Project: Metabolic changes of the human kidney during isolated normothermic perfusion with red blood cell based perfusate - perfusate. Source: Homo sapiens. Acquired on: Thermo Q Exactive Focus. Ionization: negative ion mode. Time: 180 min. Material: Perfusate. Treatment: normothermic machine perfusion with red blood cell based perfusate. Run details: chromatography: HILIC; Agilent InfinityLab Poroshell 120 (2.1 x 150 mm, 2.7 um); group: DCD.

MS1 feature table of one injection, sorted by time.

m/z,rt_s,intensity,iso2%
85.999,290,1.1e5,-
147.004,290,4.7e4,-
123.056,291,2.3e5,-
176.983,298,4.6e4,-
152.939,300,3.7e4,-
218.876,308,1.7e5,-
190.859,308,1.2e5,-
127.001,309,1.7e5,-
135.045,309,4.6e4,-
192.856,312,8.1e4,-
404.014,312,2.9e4,-
115.040,315,1.4e5,-
407.032,316,5.6e4,-
210.088,318,1.5e5,-
105.019,319,4.1e4,-
201.906,319,5.5e4,-
147.066,321,1.1e5,-
105.019,322,3.8e4,-
215.074,322,2.9e4,-
204.924,323,3.5e4,-
220.873,324,5.4e4,-
189.040,324,4.0e4,-
89.001,324,1.2e5,-
92.034,325,3.5e4,-
248.080,326,3.6e4,-
89.046,326,8.2e4,-
148.096,328,1.1e5,-
89.047,328,9.5e4,-
89.001,329,1.2e5,-
105.019,329,3.6e4,-
92.034,329,3.7e4,-
161.913,329,2.7e5,-
89.047,329,1.4e5,-
158.956,329,9.0e4,-
201.122,329,8.3e4,-
161.072,329,4.4e4,-
213.186,329,3.1e4,-
192.078,330,4.6e4,-
118.927,330,3.7e4,-
89.002,332,1.6e5,-
89.006,332,3.2e4,-
377.113,332,4.4e4,-
115.921,332,9.2e4,-
89.042,333,3.3e4,-
171.831,333,8.4e4,-
241.030,333,3.5e4,-
135.027,334,8.6e4,-
288.986,334,1.6e5,-
115.021,334,1.5e5,-
92.034,335,3.9e4,-
162.957,335,2.8e4,-
150.075,335,4.2e4,-
167.837,335,1.4e5,-
133.031,335,9.6e4,-
118.927,335,3.9e4,-
251.115,336,5.0e4,-
170.082,336,4.4e4,-
313.051,336,4.6e4,-
214.946,337,4.4e4,-
163.008,338,4.0e4,-
147.056,338,3.7e4,-
89.047,338,1.7e5,-
118.005,338,4.4e4,-
258.996,339,4.1e4,-
287.989,339,5.0e4,-
333.131,339,3.6e4,-
148.980,339,1.4e5,-
221.012,339,9.4e4,-
125.001,339,9.1e4,-
174.056,339,4.3e4,-
89.042,340,3.4e4,-
137.072,340,5.2e4,-
114.024,340,3.6e4,-
173.829,340,3.0e4,-
243.968,341,6.8e4,-
186.975,341,3.2e4,-
185.012,341,2.5e5,-
202.041,341,5.6e4,-
174.040,341,4.2e4,-
191.107,342,3.8e4,-
187.001,342,3.6e4,-
188.949,343,1.5e5,-
213.004,343,7.5e4,-
162.913,343,3.4e4,-
136.898,343,2.9e4,-
174.002,344,1.8e5,-
151.061,344,6.7e4,-
89.002,345,1.7e5,-
217.012,345,6.2e4,-
105.019,345,4.7e4,-
89.046,346,1.6e5,-
239.103,346,4.0e4,-
89.001,346,1.5e5,-
253.119,346,4.8e4,-
319.152,346,4.3e4,-
89.046,347,6.1e4,-
89.002,347,1.6e5,-
145.077,347,1.2e5,-
235.120,347,6.2e4,-
92.034,347,4.7e4,-
186.973,347,2.9e4,-
157.011,348,9.1e4,-
270.975,348,3.7e4,-
224.104,348,3.4e4,-
183.934,348,7.0e4,-
89.047,348,1.6e5,-
162.982,348,6.6e4,-
186.923,348,3.5e4,-
172.030,349,4.3e4,-
89.006,349,3.5e4,-
159.075,349,7.8e4,-
169.834,350,1.6e5,-
172.088,350,1.2e5,-
156.056,350,3.0e4,-
92.034,350,4.1e4,-
157.872,350,3.7e4,-
89.006,350,3.1e4,-
89.002,352,1.4e5,-
89.047,352,1.2e5,-
126.998,352,3.3e4,-
89.046,353,1.4e5,-
92.034,353,4.4e4,-
89.001,356,1.5e5,-
89.046,356,1.3e5,-
129.017,358,8.7e4,-
89.047,360,1.2e5,-
105.019,360,3.8e4,-
89.048,360,5.3e4,-
349.074,363,1.9e5,-
89.001,363,1.1e5,-
125.900,363,2.9e4,-
89.046,364,1.1e5,-
92.034,364,4.6e4,-
215.138,365,4.5e4,-
89.002,366,1.2e5,-
364.096,366,5.0e4,-
125.900,366,2.9e4,-
221.104,366,1.9e5,-
119.947,367,2.4e5,-
89.047,369,9.1e4,-
89.002,369,9.1e4,-
164.091,369,5.4e4,-
180.078,373,5.5e4,-
105.019,374,4.5e4,-
131.061,374,4.8e4,-
175.124,375,7.3e4,-
105.019,375,4.0e4,-
132.012,376,1.5e5,-
89.046,376,8.5e4,-
155.874,377,6.5e4,-
126.905,378,4.1e4,-
89.002,378,9.6e4,-
125.900,379,3.4e4,-
125.900,382,2.8e4,-
89.002,383,7.8e4,-
89.047,385,7.5e4,-
105.019,386,4.3e4,-
171.947,386,4.0e4,-
89.002,387,7.4e4,-
125.900,388,2.8e4,-
89.046,389,6.9e4,-
194.093,391,5.3e4,-
214.047,392,5.3e4,-
125.900,392,2.9e4,-
263.103,393,6.0e4,-
301.238,398,2.9e4,-
151.040,399,3.8e4,-
104.043,402,3.2e4,-
176.983,402,3.6e4,-
201.057,406,7.8e4,-
89.002,406,6.1e4,-
125.900,407,3.0e4,-
247.892,409,4.2e4,-
101.981,410,3.0e4,-
285.270,410,3.2e4,-
89.047,413,4.2e4,-
89.002,414,4.5e4,-
89.002,415,3.8e4,-
89.047,416,4.1e4,-
89.047,421,3.9e4,-
89.002,424,3.6e4,-
276.077,426,1.0e5,-
164.839,426,9.9e4,-
162.842,426,9.7e4,-
278.076,426,4.9e4,-
140.986,428,7.7e4,-
89.047,429,3.1e4,-
248.080,431,4.0e4,-
297.079,432,5.1e4,-
382.954,432,4.6e4,-
89.002,433,3.2e4,-
166.835,434,4.0e4,-
373.061,436,7.4e4,-
71.014,438,1.5e5,-
125.900,439,2.8e4,-
118.969,439,3.1e4,-
129.019,441,3.2e4,-
345.028,441,2.9e4,-
319.006,444,1.1e5,-
457.136,446,4.4e4,-
